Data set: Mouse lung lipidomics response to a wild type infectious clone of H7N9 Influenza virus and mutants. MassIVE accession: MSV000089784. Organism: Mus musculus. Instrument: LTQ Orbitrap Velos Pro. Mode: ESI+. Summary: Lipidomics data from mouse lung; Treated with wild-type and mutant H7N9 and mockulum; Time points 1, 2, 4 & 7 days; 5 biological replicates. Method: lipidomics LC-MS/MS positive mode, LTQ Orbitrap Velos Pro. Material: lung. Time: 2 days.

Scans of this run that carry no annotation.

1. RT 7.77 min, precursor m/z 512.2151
467.1966 : 100.0, 495.2915 : 18.8, 466.2841 : 14.5, 449.3077 : 6.1, 467.9856 : 5.8, 494.4048 : 4.1

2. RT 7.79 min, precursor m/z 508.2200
463.0936 : 100.0, 490.3881 : 46.6, 122.0452 : 44.2, 421.3221 : 43.3, 445.2265 : 19.3, 489.3111 : 16.8, 462.3857 : 12.0, 472.2164 : 11.6, 491.2768 : 10.4, 476.2779 : 9.2

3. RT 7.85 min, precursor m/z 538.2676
301.0574 : 100.0, 417.0328 : 99.0, 299.0602 : 87.2, 283.0471 : 81.8, 149.0441 : 79.7, 281.0496 : 73.4, 300.0608 : 42.3, 346.9707 : 25.4, 361.0244 : 23.8, 282.0503 : 23.3

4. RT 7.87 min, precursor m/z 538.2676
521.0906 : 100.0, 505.1562 : 37.0, 465.1893 : 17.7, 520.2018 : 15.0, 283.0431 : 13.5, 281.0589 : 9.4

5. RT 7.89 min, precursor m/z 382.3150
103.0279 : 100.0, 175.0221 : 57.0, 337.2057 : 50.3, 364.1827 : 42.4, 365.2301 : 17.6, 319.2644 : 5.9, 339.1381 : 5.3, 322.1156 : 5.0, 336.1960 : 4.6, 341.0051 : 4.5

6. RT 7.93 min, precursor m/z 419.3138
301.1246 : 100.0, 275.0960 : 30.7, 245.0883 : 24.2, 127.1610 : 16.8, 363.2377 : 10.7, 293.1718 : 10.4, 401.3585 : 9.7, 148.9451 : 5.3, 265.2608 : 4.0

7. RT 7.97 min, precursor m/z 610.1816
355.0682 : 100.0, 285.0083 : 28.9, 221.0833 : 26.6, 299.0603 : 19.5, 149.0441 : 16.6, 281.0498 : 15.3, 239.0934 : 13.4, 400.9825 : 12.5, 415.0347 : 10.5, 418.9930 : 7.3

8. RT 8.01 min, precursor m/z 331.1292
275.0618 : 100.0, 174.9793 : 57.9, 231.0423 : 36.2, 253.0354 : 24.5, 271.2967 : 13.2, 313.2223 : 13.0, 227.0340 : 9.5, 255.0766 : 7.7, 101.0883 : 5.1

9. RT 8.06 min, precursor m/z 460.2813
415.2778 : 100.0, 405.1163 : 44.6, 397.2173 : 42.1, 442.4765 : 23.9, 443.2133 : 18.4, 387.2338 : 13.5, 425.2676 : 11.1, 451.8459 : 8.9, 379.3112 : 7.8, 341.0514 : 6.1

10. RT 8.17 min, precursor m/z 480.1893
463.1844 : 100.0, 462.3106 : 25.5, 435.3153 : 13.2, 417.3287 : 4.9, 464.0205 : 4.6

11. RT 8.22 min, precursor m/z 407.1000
351.0433 : 100.0, 389.3680 : 57.4, 347.2370 : 22.1, 371.1792 : 18.1, 362.3400 : 14.6, 286.0500 : 12.0, 325.0074 : 11.0, 281.1748 : 10.5, 352.2462 : 10.2, 377.0900 : 9.6

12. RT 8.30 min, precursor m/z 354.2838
103.0303 : 100.0, 175.0778 : 75.5, 337.2706 : 35.4, 336.4076 : 11.0, 309.2915 : 5.7

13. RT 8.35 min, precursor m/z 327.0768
250.9319 : 100.0, 309.1808 : 22.9, 104.9669 : 16.5, 174.9896 : 10.2, 205.1267 : 4.3

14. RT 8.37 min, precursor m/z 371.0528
259.1616 : 100.0, 329.0832 : 47.7, 353.1804 : 31.3, 241.2361 : 29.0, 355.0876 : 28.9, 129.1074 : 24.4, 147.0071 : 23.9, 311.1796 : 15.1, 315.1373 : 14.8, 195.0169 : 12.9

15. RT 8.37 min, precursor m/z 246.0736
203.0314 : 100.0, 246.0736 : 62.0, 186.0527 : 14.4, 201.0158 : 9.2, 158.0215 : 6.1

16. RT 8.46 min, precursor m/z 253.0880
235.1664 : 100.0, 195.0117 : 39.4, 211.0809 : 32.0, 197.1821 : 22.7, 217.2208 : 21.6, 236.0842 : 13.0, 193.0464 : 10.9, 175.1234 : 10.8, 207.2120 : 9.9, 151.1410 : 4.8

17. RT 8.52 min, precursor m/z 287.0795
177.0479 : 100.0, 269.2717 : 52.2, 270.1942 : 21.2, 227.1116 : 14.0, 245.1580 : 12.3, 231.0931 : 10.7, 205.0350 : 10.5, 255.1951 : 9.7, 244.2164 : 7.2, 171.2119 : 5.9

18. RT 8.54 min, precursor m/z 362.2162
247.0493 : 100.0, 345.2642 : 38.8, 99.1087 : 36.9, 149.0200 : 23.4, 265.0854 : 15.6, 346.1857 : 15.3, 335.1689 : 7.5, 318.1967 : 7.1, 327.2682 : 6.6, 195.1404 : 5.6

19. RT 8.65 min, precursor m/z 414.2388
369.1327 : 100.0, 355.2343 : 16.3, 211.1807 : 15.9, 397.2568 : 11.4, 351.2531 : 10.5, 396.0608 : 8.9, 144.9477 : 6.2, 193.1444 : 5.9

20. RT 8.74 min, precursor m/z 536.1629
299.0602 : 100.0, 281.0497 : 81.1, 149.0441 : 54.3, 415.0347 : 46.9, 344.9744 : 22.4, 359.0269 : 13.9, 167.0546 : 11.9, 221.0833 : 11.4, 223.0624 : 10.0, 341.0161 : 9.9

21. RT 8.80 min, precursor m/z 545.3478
528.3556 : 100.0, 527.2047 : 80.0, 441.4456 : 76.2, 515.1078 : 54.5, 459.6877 : 52.1, 391.2753 : 49.7, 482.1445 : 44.7, 448.3576 : 37.3, 500.0432 : 36.2, 445.9062 : 34.3

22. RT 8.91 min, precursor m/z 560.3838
542.3337 : 100.0, 543.3111 : 94.7, 515.3575 : 62.7, 497.2473 : 34.9, 525.5807 : 16.0, 524.5117 : 14.4, 419.5008 : 13.5, 500.2635 : 13.3, 403.1145 : 13.0, 184.0889 : 12.5

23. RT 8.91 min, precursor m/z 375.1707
319.1082 : 100.0, 375.1706 : 52.4, 263.0456 : 48.9

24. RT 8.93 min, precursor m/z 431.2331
375.1703 : 100.0, 98.9838 : 68.8, 319.1080 : 34.3, 208.9520 : 22.2, 210.9490 : 10.2, 361.0254 : 6.7, 343.0140 : 4.1

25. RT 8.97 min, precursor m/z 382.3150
103.0790 : 100.0, 175.0889 : 58.3, 337.3598 : 36.0, 364.2772 : 27.0, 365.2121 : 13.5, 346.3976 : 8.3, 347.4019 : 7.9, 336.3102 : 6.7, 350.3260 : 5.1, 219.0391 : 4.8

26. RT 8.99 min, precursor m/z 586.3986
487.3100 : 100.0, 568.3932 : 57.9, 569.4193 : 56.1, 526.2490 : 47.8, 523.2903 : 46.6, 541.3934 : 39.8, 431.2044 : 23.5, 505.4785 : 22.4, 542.6964 : 18.2, 545.3329 : 14.0

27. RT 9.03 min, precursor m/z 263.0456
245.1787 : 100.0, 195.1336 : 53.4, 207.2507 : 15.0, 205.1805 : 13.4, 244.2755 : 11.1, 246.0717 : 9.5, 221.0704 : 8.9, 165.1718 : 8.2, 175.1537 : 7.5, 203.0136 : 6.8

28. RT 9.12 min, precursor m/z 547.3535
530.4465 : 100.0, 529.3870 : 69.9, 502.2602 : 65.2, 487.3228 : 25.1, 362.3883 : 14.3, 488.6794 : 11.5, 460.3509 : 7.7, 455.2713 : 7.6, 538.6743 : 5.9, 459.2903 : 5.8

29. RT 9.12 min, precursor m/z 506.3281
461.2192 : 100.0, 433.2391 : 64.7, 377.1770 : 40.8, 489.3014 : 30.8, 376.1735 : 25.8, 432.2371 : 21.9, 155.0100 : 14.6, 353.1860 : 6.5, 265.2522 : 6.4, 375.1706 : 5.1

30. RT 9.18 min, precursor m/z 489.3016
377.1765 : 100.0, 376.1737 : 64.4, 433.2387 : 14.8, 320.1112 : 10.7, 321.1130 : 10.2, 375.1710 : 9.7, 319.1083 : 5.6, 432.2349 : 5.2
